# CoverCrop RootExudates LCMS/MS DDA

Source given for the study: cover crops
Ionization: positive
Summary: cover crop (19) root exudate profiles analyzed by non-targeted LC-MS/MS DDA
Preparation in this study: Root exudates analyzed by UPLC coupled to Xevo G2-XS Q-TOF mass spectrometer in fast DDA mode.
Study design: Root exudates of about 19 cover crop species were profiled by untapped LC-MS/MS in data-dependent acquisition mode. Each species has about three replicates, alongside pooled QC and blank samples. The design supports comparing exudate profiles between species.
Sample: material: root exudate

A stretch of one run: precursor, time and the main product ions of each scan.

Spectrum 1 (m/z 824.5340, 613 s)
{824.5397|1000 756.9208|131 807.5297|106 235.1163|78 609.0571|70 291.2531|65 579.3794|64 797.4402|56 251.1611|49 279.1709|48}

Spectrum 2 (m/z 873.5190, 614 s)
{873.5201|1000 855.4844|13 807.4294|12 775.5424|11 167.0839|11 286.3151|10 308.1908|10 473.2123|10 623.5835|10 830.5790|9}

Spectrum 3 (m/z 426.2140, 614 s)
{386.1930|1000 95.0897|800 295.0637|700 386.1767|675 89.0599|650 367.2117|650 312.6724|625 118.0827|600 171.1229|600 250.1707|575}

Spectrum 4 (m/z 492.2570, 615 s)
{463.2953|1000 365.1514|805 224.1685|423 267.0339|366 287.1648|366 161.1351|333 164.0815|301 475.2727|301 116.0789|228 209.0979|228}

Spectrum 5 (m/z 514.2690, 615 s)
{474.8178|1000 99.0877|842 443.1437|842 259.2098|737 371.1644|671 201.1386|658 296.2784|619 392.1584|579 363.1599|540 377.2850|513}

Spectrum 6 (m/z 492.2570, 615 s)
{365.1552|1000 369.1523|368 409.2002|355 177.0737|297 290.1165|297 322.3459|284 392.2596|277 474.3568|277 406.1811|245 219.1366|226}

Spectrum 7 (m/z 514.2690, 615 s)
{473.2941|1000 351.3946|987 274.2458|835 396.2528|785 371.1613|747 211.1056|696 82.9507|658 335.2282|519 303.1794|506 310.2130|481}

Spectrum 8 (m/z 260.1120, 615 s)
{245.1200|1000 246.1339|333 206.0825|229 231.1203|207 260.1087|146 246.1185|94 217.0970|92 244.1289|84 158.0634|81 178.0780|81}

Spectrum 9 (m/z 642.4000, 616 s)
{579.2609|1000 472.3699|818 624.3193|597 468.2917|404 606.3102|356 508.4128|298 543.3766|298 571.3018|298 387.2185|289 576.3245|289}

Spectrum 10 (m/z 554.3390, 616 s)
{116.0932|1000 554.3408|962 266.1500|780 266.2050|760 371.1733|740 486.3297|740 262.2183|680 513.3003|680 281.8483|620 364.3518|620}

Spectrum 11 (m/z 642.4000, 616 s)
{337.1648|1000 416.2776|662 557.0599|662 605.3824|527 480.3783|446 614.8971|446 395.1049|379 542.8450|365 320.9936|338 419.2679|338}

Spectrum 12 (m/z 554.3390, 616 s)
{103.0811|1000 515.2594|577 371.1631|526 121.0315|487 440.3740|487 371.1820|462 514.3433|449 505.0688|436 493.0595|423 357.1332|397}
